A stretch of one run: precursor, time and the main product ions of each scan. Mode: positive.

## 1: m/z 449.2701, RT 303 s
<125.102, 19>
<125.132, 16>
<133.100, 27>
<154.018, 16>
<159.115, 23>
<162.022, 91>
<173.101, 17>
<179.051, 39>
<227.139, 18>
<233.128, 22>
<235.217, 19>
<239.169, 26>
<253.221, 16>
<275.210, 16>
<355.260, 20>
<413.309, 19>
<429.306, 21>
<431.257, 47>
<446.306, 24>
<447.206, 38>
<447.252, 28>
<449.269, 100>

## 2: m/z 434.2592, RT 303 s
<122.028, 12>
<123.119, 10>
<138.023, 18>
<139.114, 9>
<141.127, 8>
<155.110, 11>
<173.121, 12>
<277.218, 11>
<293.215, 17>
<295.230, 70>
<296.232, 12>
<311.217, 6>
<313.220, 11>
<355.267, 8>
<397.243, 6>
<415.198, 5>
<416.249, 17>
<418.259, 32>
<419.267, 9>
<432.247, 33>
<432.294, 7>
<434.260, 100>

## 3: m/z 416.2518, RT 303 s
<117.071, 10>
<122.026, 8>
<137.098, 10>
<149.101, 11>
<155.107, 7>
<157.897, 9>
<171.101, 9>
<173.119, 10>
<230.119, 21>
<239.163, 7>
<265.205, 7>
<277.213, 9>
<293.222, 10>
<295.228, 45>
<302.147, 8>
<336.222, 11>
<383.235, 9>
<399.230, 8>
<414.184, 8>
<414.238, 19>
<414.288, 11>
<416.254, 100>

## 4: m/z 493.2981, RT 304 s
<141.088, 16>
<143.067, 20>
<162.024, 46>
<167.112, 16>
<179.052, 17>
<208.100, 18>
<239.170, 18>
<259.207, 18>
<279.217, 19>
<287.166, 17>
<294.213, 19>
<295.230, 29>
<296.238, 20>
<454.246, 17>
<473.299, 18>
<475.287, 24>
<477.254, 21>
<477.294, 22>
<490.324, 31>
<491.279, 57>
<491.322, 29>
<493.294, 100>

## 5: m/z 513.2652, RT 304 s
<100.021, 16>
<137.097, 10>
<151.112, 9>
<159.117, 14>
<167.144, 11>
<170.094, 12>
<179.146, 9>
<191.132, 11>
<203.050, 100>
<213.131, 14>
<251.172, 9>
<295.230, 79>
<296.233, 16>
<323.261, 13>
<377.230, 10>
<434.259, 27>
<495.307, 14>
<498.321, 9>
<510.303, 25>
<510.349, 17>
<511.291, 21>
<513.267, 97>

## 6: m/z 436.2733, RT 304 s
<79.052, 10>
<122.027, 17>
<123.118, 13>
<137.060, 11>
<138.023, 29>
<151.111, 11>
<173.118, 14>
<195.139, 14>
<262.148, 8>
<277.223, 12>
<278.225, 10>
<279.236, 9>
<295.228, 82>
<296.232, 17>
<313.222, 28>
<331.235, 9>
<416.246, 21>
<417.252, 10>
<417.332, 9>
<418.266, 66>
<434.259, 100>
<436.276, 92>

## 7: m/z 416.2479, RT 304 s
<109.099, 17>
<122.027, 21>
<132.015, 23>
<147.119, 16>
<155.106, 18>
<173.122, 19>
<179.145, 18>
<209.127, 16>
<269.197, 16>
<277.221, 18>
<279.239, 15>
<284.203, 16>
<285.173, 16>
<295.229, 74>
<302.147, 31>
<381.230, 15>
<397.227, 19>
<398.234, 27>
<414.226, 23>
<414.263, 20>
<414.317, 20>
<416.246, 100>

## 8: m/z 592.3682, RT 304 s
<95.086, 5>
<144.105, 5>
<153.096, 5>
<157.086, 6>
<195.142, 5>
<232.171, 5>
<237.149, 4>
<245.142, 5>
<293.218, 8>
<321.249, 6>
<337.246, 7>
<339.255, 7>
<340.253, 6>
<347.224, 5>
<416.335, 41>
<417.342, 11>
<575.333, 7>
<589.252, 6>
<589.302, 8>
<589.346, 7>
<590.345, 7>
<592.373, 100>

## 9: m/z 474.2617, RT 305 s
<121.105, 83>
<123.081, 49>
<130.049, 73>
<149.099, 68>
<159.115, 51>
<165.129, 55>
<173.133, 77>
<179.055, 53>
<279.235, 74>
<287.143, 53>
<293.219, 100>
<333.181, 79>
<351.196, 53>
<353.206, 64>
<376.250, 88>
<431.274, 60>
<454.302, 79>
<458.294, 88>
<460.265, 52>
<472.245, 94>
<472.336, 63>
<474.260, 94>

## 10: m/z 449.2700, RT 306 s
<119.089, 7>
<121.103, 15>
<133.103, 7>
<135.118, 8>
<137.097, 8>
<159.120, 11>
<161.095, 7>
<162.022, 19>
<165.128, 7>
<177.037, 8>
<179.051, 33>
<253.220, 8>
<295.239, 8>
<414.250, 9>
<429.193, 8>
<429.238, 11>
<431.259, 14>
<432.235, 14>
<447.253, 18>
<447.315, 7>
<447.357, 7>
<449.270, 100>

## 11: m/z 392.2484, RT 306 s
<122.029, 18>
<133.102, 5>
<135.119, 8>
<147.120, 10>
<159.119, 17>
<161.135, 8>
<217.196, 12>
<218.202, 6>
<223.209, 6>
<235.209, 23>
<253.217, 10>
<269.212, 11>
<337.253, 16>
<343.266, 6>
<355.265, 96>
<356.267, 25>
<373.275, 74>
<374.238, 33>
<374.278, 18>
<375.224, 12>
<390.235, 16>
<392.248, 100>

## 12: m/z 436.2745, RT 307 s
<93.069, 11>
<109.105, 15>
<122.028, 11>
<135.083, 16>
<135.117, 31>
<138.021, 24>
<139.079, 11>
<147.084, 13>
<151.116, 11>
<173.118, 13>
<173.133, 11>
<277.218, 28>
<293.205, 11>
<295.231, 84>
<296.229, 16>
<313.223, 12>
<401.232, 13>
<418.259, 38>
<419.259, 19>
<434.258, 64>
<434.332, 11>
<436.273, 100>

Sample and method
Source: Mus musculus
Instrument: maXis
Preparation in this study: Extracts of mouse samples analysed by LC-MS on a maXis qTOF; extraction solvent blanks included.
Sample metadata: model: MUP-uPA; genotype: Cd8a knockout
Project: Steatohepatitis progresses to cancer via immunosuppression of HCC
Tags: HCC, NAFLD, NASH
Repository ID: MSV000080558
